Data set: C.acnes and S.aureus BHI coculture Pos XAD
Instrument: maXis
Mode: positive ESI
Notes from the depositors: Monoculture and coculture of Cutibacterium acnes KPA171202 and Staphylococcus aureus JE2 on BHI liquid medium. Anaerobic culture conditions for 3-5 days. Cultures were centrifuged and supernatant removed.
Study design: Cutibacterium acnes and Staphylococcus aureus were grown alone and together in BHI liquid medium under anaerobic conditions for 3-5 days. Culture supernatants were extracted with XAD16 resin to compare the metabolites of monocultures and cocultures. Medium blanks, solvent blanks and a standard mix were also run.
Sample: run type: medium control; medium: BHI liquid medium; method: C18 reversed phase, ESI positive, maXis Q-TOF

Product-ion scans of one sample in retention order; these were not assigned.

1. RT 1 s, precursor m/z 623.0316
(623.0315 | 99)
(558.0167 | 33)
(541.0076 | 11)
(540.0059 | 100)
(477.9882 | 37)
(475.9921 | 22)
(455.9870 | 18)
(415.9722 | 13)
(413.9766 | 12)
(393.9702 | 21)

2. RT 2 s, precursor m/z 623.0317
(623.0327 | 100)
(558.0178 | 34)
(541.0081 | 12)
(540.0054 | 97)
(477.9890 | 41)
(475.9927 | 22)
(455.9866 | 19)
(415.9728 | 13)
(413.9787 | 13)
(393.9703 | 23)

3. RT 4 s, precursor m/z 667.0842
(624.0411 | 3)
(623.0367 | 15)
(622.0292 | 100)
(558.0228 | 5)
(540.0101 | 12)

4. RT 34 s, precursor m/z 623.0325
(623.0329 | 100)
(558.0175 | 31)
(540.0059 | 95)
(477.9889 | 42)
(475.9946 | 19)
(455.9868 | 22)
(415.9728 | 12)
(413.9755 | 14)
(393.9707 | 20)
(331.9522 | 11)

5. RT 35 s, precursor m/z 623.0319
(623.0326 | 96)
(558.0170 | 34)
(541.0070 | 11)
(540.0051 | 100)
(477.9882 | 39)
(475.9923 | 22)
(455.9856 | 20)
(415.9721 | 13)
(413.9758 | 14)
(393.9698 | 21)

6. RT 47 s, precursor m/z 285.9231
(284.1419 | 14)
(235.1193 | 48)
(231.1229 | 76)
(228.1430 | 25)
(211.1212 | 42)
(207.1227 | 18)
(176.1192 | 15)
(162.1031 | 16)
(156.0756 | 49)
(110.0712 | 100)

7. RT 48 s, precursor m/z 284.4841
(253.1278 | 23)
(235.1186 | 56)
(231.1239 | 28)
(228.1439 | 35)
(211.1184 | 78)
(207.1238 | 19)
(185.1022 | 11)
(162.1019 | 11)
(156.0766 | 60)
(110.0719 | 100)

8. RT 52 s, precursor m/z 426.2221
(359.1636 | 6)
(253.1288 | 11)
(235.1182 | 14)
(220.9339 | 10)
(219.0819 | 13)
(211.1205 | 6)
(192.0772 | 6)
(191.0763 | 100)
(156.0762 | 13)
(110.0733 | 6)

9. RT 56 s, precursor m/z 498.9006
(362.9222 | 3)
(227.9566 | 3)
(226.9511 | 100)
(219.0814 | 10)
(191.0765 | 15)
(159.9665 | 2)
(158.9639 | 93)

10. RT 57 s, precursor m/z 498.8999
(497.3033 | 4)
(432.2547 | 3)
(430.2022 | 8)
(363.1560 | 3)
(345.1508 | 3)
(227.9546 | 3)
(226.9505 | 85)
(219.0818 | 11)
(191.0748 | 11)
(158.9637 | 100)

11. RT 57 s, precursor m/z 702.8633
(430.9163 | 4)
(430.2038 | 3)
(362.9264 | 10)
(294.9412 | 4)
(227.9537 | 4)
(226.9507 | 100)
(219.0827 | 15)
(200.0412 | 3)
(191.0740 | 7)
(158.9640 | 21)

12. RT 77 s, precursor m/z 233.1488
(217.1057 | 14)
(207.1236 | 10)
(202.9662 | 10)
(189.1103 | 5)
(166.0604 | 6)
(162.1028 | 13)
(154.0734 | 8)
(121.0402 | 5)
(110.0718 | 100)
(110.0228 | 5)

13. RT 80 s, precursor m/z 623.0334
(623.0328 | 100)
(558.0165 | 35)
(541.0107 | 11)
(540.0058 | 98)
(477.9901 | 43)
(475.9926 | 19)
(455.9862 | 19)
(415.9713 | 13)
(413.9761 | 16)
(393.9692 | 23)

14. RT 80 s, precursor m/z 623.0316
(623.0322 | 100)
(558.0166 | 37)
(541.0093 | 12)
(540.0062 | 99)
(477.9890 | 34)
(475.9925 | 22)
(455.9865 | 17)
(415.9715 | 15)
(413.9746 | 14)
(393.9693 | 18)

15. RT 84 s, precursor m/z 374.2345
(365.2336 | 12)
(271.1842 | 13)
(231.1244 | 31)
(230.1590 | 13)
(229.1556 | 100)
(227.0641 | 13)
(226.1528 | 15)
(217.0779 | 24)
(201.1216 | 19)
(129.0984 | 15)

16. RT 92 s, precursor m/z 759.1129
(624.0298 | 4)
(623.0332 | 16)
(622.0296 | 100)
(138.0898 | 10)
(122.0704 | 3)
(121.0651 | 32)

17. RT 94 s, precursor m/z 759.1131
(623.0383 | 12)
(622.0264 | 100)
(621.9492 | 4)
(540.0071 | 4)
(477.9889 | 4)
(138.0926 | 10)
(122.0696 | 4)
(121.0637 | 44)

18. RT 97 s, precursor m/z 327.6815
(298.1402 | 12)
(240.1357 | 12)
(227.1137 | 54)
(209.1019 | 16)
(187.1076 | 13)
(175.1164 | 15)
(155.0800 | 11)
(136.0743 | 9)
(129.1015 | 23)
(110.0713 | 100)

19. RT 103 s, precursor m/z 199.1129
(197.1271 | 7)
(197.0952 | 3)
(181.1079 | 8)
(178.1328 | 11)
(175.1182 | 5)
(169.1354 | 7)
(166.0611 | 10)
(156.0768 | 4)
(120.0823 | 4)
(110.0714 | 100)

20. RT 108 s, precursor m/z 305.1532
(245.1440 | 9)
(244.1398 | 80)
(228.1154 | 16)
(227.1131 | 100)
(209.1029 | 17)
(203.1015 | 12)
(201.1247 | 7)
(185.0940 | 14)
(155.1168 | 6)
(136.0757 | 23)

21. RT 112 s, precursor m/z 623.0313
(623.0324 | 100)
(558.0165 | 32)
(541.0083 | 14)
(540.0051 | 93)
(477.9901 | 34)
(475.9937 | 21)
(455.9857 | 21)
(415.9724 | 13)
(413.9738 | 14)
(393.9688 | 22)

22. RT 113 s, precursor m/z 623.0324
(623.0325 | 100)
(558.0170 | 34)
(541.0101 | 12)
(540.0060 | 96)
(477.9888 | 38)
(475.9932 | 22)
(455.9852 | 18)
(415.9709 | 12)
(413.9757 | 15)
(393.9695 | 24)

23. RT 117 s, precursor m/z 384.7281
(382.2590 | 24)
(231.1240 | 100)
(227.1017 | 29)
(187.1083 | 41)
(183.1134 | 39)
(175.1181 | 49)
(158.0923 | 32)
(129.1029 | 27)
(112.0905 | 27)
(110.0713 | 62)

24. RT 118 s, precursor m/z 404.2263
(351.1413 | 10)
(299.1713 | 10)
(266.1637 | 18)
(245.1339 | 12)
(244.1297 | 100)
(231.1231 | 30)
(227.1029 | 24)
(147.0765 | 40)
(130.0509 | 9)
(110.0707 | 21)

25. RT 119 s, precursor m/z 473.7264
(414.2000 | 36)
(301.1507 | 17)
(299.1697 | 39)
(244.1295 | 18)
(187.1077 | 33)
(186.1226 | 29)
(177.0861 | 44)
(159.0767 | 15)
(143.1171 | 100)
(129.1017 | 41)

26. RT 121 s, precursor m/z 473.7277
(414.1940 | 23)
(388.6779 | 21)
(299.1707 | 30)
(188.1022 | 16)
(187.1092 | 21)
(186.1221 | 30)
(177.0868 | 37)
(159.0765 | 18)
(143.1171 | 100)
(129.1031 | 50)

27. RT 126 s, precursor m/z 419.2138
(384.1977 | 35)
(357.1806 | 11)
(241.1321 | 14)
(228.1322 | 15)
(214.1265 | 23)
(197.1031 | 41)
(187.1073 | 100)
(171.0751 | 22)
(155.0810 | 28)
(127.0860 | 13)

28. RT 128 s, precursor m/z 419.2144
(396.1952 | 10)
(384.2000 | 57)
(228.1340 | 14)
(214.1283 | 15)
(197.1020 | 52)
(187.1069 | 100)
(171.0748 | 23)
(155.0809 | 28)
(129.1033 | 14)
(127.0851 | 12)

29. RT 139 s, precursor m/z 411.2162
(368.2054 | 23)
(340.2083 | 13)
(311.1809 | 18)
(188.1068 | 9)
(187.1071 | 100)
(173.1261 | 9)
(171.0783 | 12)
(155.0820 | 17)
(136.0746 | 12)
(129.1032 | 15)

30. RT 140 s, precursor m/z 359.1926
(189.0864 | 100)
(183.1484 | 23)
(183.1215 | 4)
(171.0762 | 4)
(157.0993 | 4)
(143.1170 | 12)
(136.0746 | 13)
(129.1021 | 10)
(112.0873 | 4)
(110.0667 | 5)

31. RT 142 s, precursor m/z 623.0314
(623.0325 | 95)
(558.0170 | 28)
(540.0051 | 100)
(477.9883 | 39)
(475.9940 | 21)
(455.9859 | 22)
(415.9712 | 17)
(413.9775 | 15)
(393.9700 | 23)
(331.9536 | 15)

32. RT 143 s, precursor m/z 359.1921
(261.1408 | 6)
(211.1443 | 7)
(190.0899 | 7)
(189.0855 | 100)
(184.1514 | 7)
(183.1493 | 35)
(144.1196 | 6)
(143.1164 | 10)
(136.0771 | 10)
(129.1030 | 14)

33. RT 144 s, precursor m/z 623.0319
(623.0318 | 100)
(558.0164 | 29)
(541.0073 | 16)
(540.0064 | 90)
(477.9886 | 34)
(475.9928 | 21)
(455.9886 | 17)
(413.9784 | 14)
(393.9689 | 18)
(331.9534 | 11)

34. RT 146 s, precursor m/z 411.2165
(368.2033 | 22)
(340.2090 | 10)
(311.1790 | 13)
(244.1301 | 12)
(228.1353 | 13)
(219.1317 | 12)
(188.1102 | 12)
(187.1071 | 100)
(155.0804 | 16)
(127.0859 | 16)

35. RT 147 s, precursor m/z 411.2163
(368.2043 | 18)
(357.1780 | 8)
(311.1800 | 15)
(244.1267 | 7)
(233.1304 | 7)
(228.1330 | 8)
(211.1042 | 10)
(188.1093 | 11)
(187.1073 | 100)
(127.0865 | 8)

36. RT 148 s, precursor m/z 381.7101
(240.1330 | 26)
(239.1496 | 22)
(239.1141 | 9)
(215.1385 | 51)
(181.0956 | 15)
(147.0444 | 12)
(137.0801 | 8)
(136.0752 | 100)
(129.1021 | 26)
(119.0486 | 10)

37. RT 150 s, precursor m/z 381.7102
(240.1334 | 21)
(239.1503 | 19)
(239.1127 | 7)
(215.1385 | 42)
(181.0964 | 16)
(147.0438 | 11)
(137.0776 | 10)
(136.0751 | 100)
(129.1017 | 29)
(119.0476 | 10)

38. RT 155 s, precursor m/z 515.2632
(515.2670 | 14)
(395.2037 | 13)
(266.1590 | 22)
(248.1530 | 13)
(244.1649 | 100)
(226.1537 | 21)
(217.1322 | 23)
(147.1144 | 23)
(129.1018 | 20)
(110.0709 | 52)

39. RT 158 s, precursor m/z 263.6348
(251.1493 | 9)
(244.1652 | 11)
(228.1148 | 10)
(227.1125 | 73)
(209.1027 | 22)
(181.1097 | 7)
(166.0606 | 14)
(143.1159 | 15)
(120.0808 | 8)
(110.0710 | 100)

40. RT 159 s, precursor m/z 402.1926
(373.1736 | 54)
(245.0755 | 27)
(240.1334 | 27)
(235.0912 | 75)
(183.1501 | 28)
(173.0932 | 62)
(148.0605 | 100)
(130.0493 | 29)
(129.1033 | 63)
(110.0717 | 29)

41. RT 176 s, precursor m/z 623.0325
(623.0317 | 100)
(558.0176 | 32)
(541.0079 | 14)
(540.0051 | 91)
(477.9901 | 33)
(475.9941 | 19)
(455.9894 | 18)
(415.9721 | 14)
(413.9755 | 12)
(393.9706 | 19)

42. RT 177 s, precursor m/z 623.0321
(623.0311 | 100)
(558.0181 | 33)
(541.0086 | 16)
(540.0056 | 93)
(477.9873 | 37)
(475.9921 | 19)
(455.9866 | 20)
(415.9729 | 12)
(413.9774 | 18)
(393.9696 | 22)

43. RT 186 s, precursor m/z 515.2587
(303.1379 | 7)
(302.1334 | 43)
(271.1945 | 18)
(270.1919 | 100)
(244.1627 | 10)
(244.1289 | 7)
(211.1427 | 25)
(186.1223 | 10)
(155.0812 | 11)
(110.0724 | 9)

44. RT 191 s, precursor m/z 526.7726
(501.2340 | 9)
(379.2028 | 12)
(361.1984 | 19)
(341.2169 | 33)
(251.1492 | 21)
(244.1624 | 14)
(223.1532 | 19)
(203.1018 | 100)
(129.1013 | 17)
(110.0705 | 21)

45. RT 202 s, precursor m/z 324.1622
(273.1371 | 12)
(272.1346 | 100)
(271.1499 | 5)
(255.1085 | 6)
(229.1539 | 9)
(213.0862 | 7)
(210.0891 | 6)
(200.1492 | 9)
(183.1482 | 6)
(178.0903 | 5)

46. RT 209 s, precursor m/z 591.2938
(591.2932 | 35)
(424.7168 | 18)
(361.1965 | 15)
(333.1463 | 15)
(332.1439 | 100)
(251.1485 | 27)
(235.0914 | 27)
(223.1542 | 41)
(185.0914 | 25)
(110.0708 | 17)

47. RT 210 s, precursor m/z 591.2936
(591.2984 | 23)
(333.1458 | 17)
(332.1434 | 100)
(251.1492 | 24)
(244.1285 | 16)
(235.0926 | 30)
(223.1546 | 40)
(185.0916 | 28)
(157.0975 | 17)
(110.0723 | 19)

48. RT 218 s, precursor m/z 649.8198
(649.8193 | 19)
(493.7385 | 6)
(493.2366 | 13)
(413.1593 | 10)
(388.6693 | 7)
(388.1683 | 16)
(315.1729 | 16)
(314.1698 | 100)
(285.1004 | 8)
(217.1174 | 29)

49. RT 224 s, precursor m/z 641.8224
(641.8226 | 18)
(573.3135 | 8)
(485.2391 | 9)
(397.1639 | 14)
(380.1707 | 15)
(363.1767 | 9)
(315.1735 | 16)
(314.1702 | 100)
(269.1058 | 18)
(217.1175 | 34)

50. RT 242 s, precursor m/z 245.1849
(198.0950 | 11)
(197.0916 | 100)
(170.0590 | 3)
(169.0957 | 4)
(142.0667 | 3)
(141.0657 | 24)
(130.0633 | 3)
(129.1036 | 4)
(120.0807 | 9)
(103.0541 | 3)

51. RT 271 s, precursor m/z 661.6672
(485.2390 | 9)
(461.2383 | 24)
(397.1659 | 9)
(342.1840 | 20)
(341.1813 | 100)
(269.1067 | 10)
(245.1292 | 10)
(244.1284 | 59)
(147.0765 | 8)
(120.0805 | 10)

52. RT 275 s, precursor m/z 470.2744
(467.2722 | 10)
(410.2502 | 16)
(393.2232 | 5)
(390.7292 | 5)
(342.2028 | 16)
(230.1573 | 13)
(229.1540 | 100)
(183.1485 | 6)
(155.0812 | 17)
(127.0864 | 10)

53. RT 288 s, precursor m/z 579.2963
(534.2198 | 7)
(320.1602 | 13)
(287.1335 | 11)
(230.1564 | 15)
(229.1540 | 100)
(213.1593 | 9)
(212.1022 | 10)
(185.1639 | 22)
(183.1479 | 10)
(155.0814 | 8)

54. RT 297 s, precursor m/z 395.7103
(318.1457 | 37)
(302.1483 | 28)
(261.1225 | 95)
(245.1274 | 100)
(233.1282 | 74)
(229.1536 | 86)
(217.1329 | 99)
(155.0810 | 54)
(136.0753 | 80)
(120.0804 | 42)

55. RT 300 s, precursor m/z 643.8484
(584.3259 | 14)
(583.3235 | 38)
(505.2314 | 17)
(455.2643 | 16)
(344.1808 | 46)
(325.1868 | 17)
(245.1285 | 17)
(244.1283 | 100)
(227.1021 | 30)
(166.0527 | 20)

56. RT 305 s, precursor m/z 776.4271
(726.4232 | 14)
(725.4203 | 34)
(707.4095 | 15)
(626.3513 | 11)
(584.3262 | 10)
(583.3236 | 29)
(331.1609 | 10)
(246.1163 | 11)
(245.1126 | 100)
(230.1131 | 11)

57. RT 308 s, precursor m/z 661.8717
(583.3223 | 19)
(496.3127 | 15)
(455.2643 | 8)
(397.2431 | 14)
(383.2275 | 22)
(298.1754 | 8)
(246.1162 | 11)
(245.1126 | 100)
(230.1127 | 7)
(229.1537 | 21)

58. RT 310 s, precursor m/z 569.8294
(472.2919 | 29)
(455.2645 | 52)
(358.1977 | 61)
(342.1807 | 39)
(245.1142 | 100)
(227.1021 | 58)
(213.1589 | 32)
(199.1073 | 36)
(185.1630 | 20)
(171.1484 | 45)

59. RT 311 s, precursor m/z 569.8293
(455.2666 | 34)
(358.1985 | 35)
(342.1810 | 31)
(245.1127 | 100)
(229.1541 | 34)
(227.1024 | 36)
(213.1588 | 32)
(199.1069 | 20)
(185.1650 | 25)
(171.1487 | 20)

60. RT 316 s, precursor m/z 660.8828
(583.3240 | 29)
(455.2640 | 13)
(395.2644 | 16)
(345.1839 | 17)
(344.1807 | 100)
(296.1961 | 29)
(229.1172 | 12)
(227.1023 | 42)
(199.1075 | 18)
(197.1280 | 18)

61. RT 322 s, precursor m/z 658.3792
(655.3857 | 8)
(584.3269 | 13)
(583.3237 | 35)
(472.2910 | 8)
(455.2643 | 15)
(427.2695 | 7)
(342.1808 | 18)
(246.1169 | 12)
(245.1127 | 100)
(229.1538 | 17)

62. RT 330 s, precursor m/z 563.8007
(399.2003 | 13)
(365.2175 | 18)
(337.2224 | 23)
(289.1535 | 31)
(261.1593 | 34)
(245.1277 | 12)
(230.1130 | 100)
(213.0857 | 14)
(183.1488 | 13)
(162.0901 | 13)

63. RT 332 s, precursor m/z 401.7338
(330.1931 | 70)
(313.1629 | 23)
(273.1715 | 31)
(231.1481 | 21)
(230.1572 | 18)
(229.1541 | 100)
(217.1329 | 19)
(214.1230 | 16)
(197.1032 | 19)
(136.0615 | 53)

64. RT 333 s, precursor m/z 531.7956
(409.2421 | 9)
(391.2324 | 7)
(308.1967 | 10)
(275.1752 | 17)
(272.1599 | 7)
(229.1541 | 40)
(216.1411 | 12)
(215.1387 | 100)
(183.1114 | 18)
(169.1328 | 8)

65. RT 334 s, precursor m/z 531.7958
(409.2435 | 10)
(391.2335 | 8)
(308.1967 | 11)
(275.1746 | 17)
(230.1577 | 7)
(229.1545 | 49)
(216.1419 | 13)
(215.1383 | 100)
(183.1490 | 8)
(183.1128 | 19)

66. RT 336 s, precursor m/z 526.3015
(413.2184 | 15)
(395.2278 | 21)
(312.1697 | 18)
(267.1337 | 17)
(245.1132 | 11)
(230.1577 | 12)
(229.1543 | 100)
(227.1534 | 18)
(215.1382 | 24)
(171.0904 | 12)

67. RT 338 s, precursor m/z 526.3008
(526.3024 | 35)
(413.2175 | 43)
(395.2277 | 62)
(312.1695 | 64)
(284.1756 | 26)
(245.1126 | 44)
(229.1535 | 100)
(227.1529 | 61)
(215.1384 | 92)
(171.0913 | 40)

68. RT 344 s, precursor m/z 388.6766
(341.1516 | 9)
(340.1498 | 54)
(229.1178 | 8)
(225.1225 | 47)
(204.1061 | 9)
(203.1023 | 100)
(198.1322 | 9)
(197.1276 | 95)
(185.0898 | 14)
(136.0754 | 75)

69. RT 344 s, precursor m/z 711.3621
(698.3870 | 18)
(673.3370 | 20)
(599.3183 | 12)
(429.2156 | 22)
(428.2123 | 100)
(331.1591 | 22)
(323.1699 | 19)
(229.1525 | 13)
(226.1182 | 10)
(212.1376 | 9)

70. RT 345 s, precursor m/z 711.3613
(698.3862 | 18)
(673.3374 | 22)
(617.3271 | 9)
(599.3181 | 13)
(429.2162 | 21)
(428.2126 | 100)
(331.1595 | 23)
(323.1704 | 18)
(229.1535 | 12)
(212.1384 | 9)

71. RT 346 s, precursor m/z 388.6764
(340.1489 | 50)
(229.0972 | 19)
(225.1221 | 45)
(204.1064 | 8)
(203.1017 | 100)
(198.1300 | 9)
(197.1276 | 99)
(185.0888 | 11)
(184.0743 | 11)
(136.0752 | 69)

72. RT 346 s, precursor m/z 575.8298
(455.2648 | 11)
(344.1798 | 21)
(317.1603 | 12)
(273.1583 | 10)
(230.1572 | 11)
(229.1539 | 100)
(227.1027 | 14)
(199.1069 | 13)
(198.0865 | 37)
(197.1651 | 12)

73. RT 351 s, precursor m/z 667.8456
(665.3266 | 6)
(599.3188 | 9)
(526.2674 | 8)
(342.1832 | 20)
(341.1805 | 100)
(278.1501 | 8)
(245.1289 | 8)
(244.1288 | 54)
(229.1535 | 7)
(147.0762 | 6)

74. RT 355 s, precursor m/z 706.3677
(609.3397 | 17)
(594.3240 | 19)
(574.2864 | 12)
(411.2225 | 44)
(383.2275 | 26)
(365.2173 | 26)
(337.2225 | 24)
(312.1545 | 10)
(231.1159 | 11)
(230.1125 | 100)

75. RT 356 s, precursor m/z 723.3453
(534.2188 | 25)
(440.2901 | 13)
(440.2503 | 38)
(439.2913 | 38)
(379.1977 | 13)
(360.1382 | 17)
(289.1021 | 19)
(230.1572 | 15)
(229.1537 | 100)
(212.1023 | 24)

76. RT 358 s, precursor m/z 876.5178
(440.2480 | 19)
(437.2739 | 22)
(403.1945 | 10)
(344.1810 | 10)
(324.1908 | 11)
(245.1209 | 17)
(244.1283 | 100)
(229.1532 | 23)
(197.1287 | 9)
(169.1335 | 20)

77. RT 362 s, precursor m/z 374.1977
(326.2061 | 21)
(233.1262 | 30)
(231.1111 | 20)
(213.1222 | 100)
(209.1274 | 28)
(181.1320 | 38)
(167.1165 | 33)
(136.0749 | 19)
(124.1102 | 12)
(116.0699 | 11)

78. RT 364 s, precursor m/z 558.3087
(264.1344 | 17)
(237.1254 | 16)
(236.1384 | 100)
(229.1540 | 18)
(220.1153 | 10)
(219.1113 | 44)
(215.1383 | 40)
(163.0482 | 11)
(151.0497 | 26)
(133.0862 | 11)

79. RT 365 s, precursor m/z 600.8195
(411.2227 | 31)
(384.2314 | 20)
(383.2279 | 100)
(312.1539 | 19)
(286.1739 | 21)
(247.1174 | 11)
(245.1289 | 18)
(229.1541 | 74)
(217.1332 | 20)
(155.0818 | 13)

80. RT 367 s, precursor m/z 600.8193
(383.2278 | 100)
(360.1909 | 79)
(326.2067 | 33)
(275.1131 | 46)
(273.1335 | 39)
(247.1187 | 48)
(245.1363 | 96)
(229.1546 | 94)
(211.1442 | 70)
(183.1484 | 54)

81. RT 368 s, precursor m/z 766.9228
(607.3448 | 45)
(584.3259 | 26)
(583.3231 | 70)
(509.2791 | 27)
(508.2754 | 100)
(480.2791 | 22)
(409.2067 | 77)
(381.2125 | 28)
(344.1802 | 95)
(227.1019 | 22)

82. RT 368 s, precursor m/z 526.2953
(472.2898 | 10)
(455.2639 | 25)
(427.2695 | 14)
(343.1844 | 9)
(342.1802 | 31)
(246.1164 | 12)
(245.1131 | 100)
(225.1580 | 16)
(197.1646 | 22)
(120.0806 | 9)

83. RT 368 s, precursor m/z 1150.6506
(1150.6537 | 26)
(927.4994 | 44)
(926.4989 | 83)
(808.4804 | 20)
(807.4766 | 40)
(584.3240 | 39)
(583.3243 | 100)
(472.2405 | 15)
(455.2641 | 28)
(344.1808 | 22)

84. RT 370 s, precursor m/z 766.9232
(607.3450 | 38)
(584.3261 | 24)
(583.3239 | 72)
(509.2769 | 29)
(508.2757 | 100)
(480.2813 | 23)
(409.2076 | 82)
(381.2129 | 31)
(344.1805 | 96)
(227.1022 | 28)

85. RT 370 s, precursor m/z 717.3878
(607.3447 | 18)
(584.3270 | 16)
(583.3237 | 47)
(509.2779 | 13)
(508.2753 | 49)
(455.2628 | 12)
(409.2077 | 41)
(381.2121 | 16)
(246.1149 | 12)
(245.1127 | 100)

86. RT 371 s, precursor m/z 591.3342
(409.2440 | 11)
(391.2323 | 10)
(330.1834 | 13)
(316.1862 | 8)
(308.1934 | 16)
(302.1844 | 22)
(216.1417 | 14)
(215.1383 | 100)
(177.1111 | 11)
(133.0861 | 19)

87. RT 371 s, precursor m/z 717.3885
(607.3445 | 17)
(584.3250 | 15)
(583.3221 | 45)
(509.2789 | 13)
(508.2754 | 48)
(480.2809 | 12)
(455.2644 | 12)
(409.2067 | 44)
(381.2115 | 20)
(245.1121 | 100)

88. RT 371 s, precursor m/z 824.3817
(647.3052 | 19)
(562.2141 | 39)
(534.2198 | 28)
(492.1818 | 16)
(491.1766 | 58)
(473.1661 | 19)
(441.2506 | 15)
(440.2491 | 57)
(229.1536 | 100)
(212.1020 | 20)

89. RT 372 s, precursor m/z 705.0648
(583.3235 | 26)
(455.2633 | 13)
(411.1867 | 21)
(340.1477 | 13)
(254.1492 | 17)
(246.1152 | 13)
(245.1122 | 100)
(244.1286 | 49)
(229.1541 | 16)
(226.1543 | 23)

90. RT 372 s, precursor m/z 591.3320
(330.1807 | 14)
(316.1869 | 10)
(308.1965 | 11)
(302.1863 | 19)
(230.1126 | 13)
(229.1526 | 14)
(216.1419 | 10)
(215.1378 | 100)
(177.1095 | 12)
(133.0854 | 17)

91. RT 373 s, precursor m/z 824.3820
(647.3030 | 20)
(562.2130 | 41)
(534.2177 | 29)
(492.1797 | 17)
(491.1751 | 65)
(473.1639 | 22)
(440.2495 | 62)
(229.1537 | 100)
(217.0815 | 14)
(212.1023 | 18)

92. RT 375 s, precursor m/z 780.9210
(635.3398 | 25)
(583.3220 | 58)
(537.2756 | 24)
(536.2728 | 81)
(508.2762 | 26)
(437.2017 | 69)
(409.2066 | 28)
(344.1789 | 100)
(244.1280 | 25)
(227.1021 | 31)

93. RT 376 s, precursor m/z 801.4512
(799.5031 | 5)
(639.3530 | 3)
(638.3472 | 8)
(459.2568 | 5)
(409.2449 | 5)
(361.1936 | 18)
(360.1910 | 100)
(263.1384 | 13)
(245.1151 | 3)
(229.1536 | 7)

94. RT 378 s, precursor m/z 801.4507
(799.5056 | 13)
(638.3480 | 9)
(375.1369 | 11)
(361.1933 | 29)
(360.1897 | 100)
(344.1805 | 10)
(263.1381 | 19)
(229.1536 | 14)
(177.1128 | 12)
(133.0849 | 17)

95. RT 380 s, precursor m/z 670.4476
(667.4250 | 15)
(244.1270 | 22)
(235.1553 | 16)
(230.1107 | 18)
(229.1527 | 30)
(221.1377 | 27)
(191.1288 | 23)
(177.1109 | 82)
(147.1023 | 18)
(133.0856 | 100)

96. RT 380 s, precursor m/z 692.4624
(298.1044 | 27)
(244.1283 | 34)
(229.1539 | 100)
(227.0654 | 39)
(221.1355 | 27)
(215.1386 | 31)
(191.1290 | 30)
(177.1116 | 86)
(147.1028 | 26)
(133.0857 | 83)

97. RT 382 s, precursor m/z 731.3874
(584.3277 | 16)
(583.3224 | 50)
(536.2703 | 38)
(440.2456 | 16)
(437.2020 | 33)
(344.1786 | 18)
(245.1123 | 100)
(229.1528 | 40)
(169.1332 | 16)
(133.0856 | 21)

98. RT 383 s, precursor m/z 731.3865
(584.3242 | 20)
(583.3209 | 45)
(536.2709 | 29)
(440.2527 | 23)
(437.2012 | 34)
(406.1921 | 23)
(384.2116 | 80)
(267.1331 | 26)
(245.1130 | 100)
(229.1534 | 69)

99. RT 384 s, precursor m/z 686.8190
(583.3220 | 14)
(453.1599 | 15)
(440.2504 | 31)
(354.2327 | 17)
(353.2295 | 41)
(245.1126 | 53)
(229.1543 | 100)
(215.1372 | 15)
(212.1026 | 26)
(167.0812 | 15)

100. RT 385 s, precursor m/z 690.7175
(638.3503 | 16)
(584.3248 | 12)
(583.3237 | 35)
(455.2638 | 14)
(406.1942 | 12)
(342.1809 | 17)
(246.1157 | 13)
(245.1127 | 100)
(229.1539 | 34)
(133.0860 | 13)
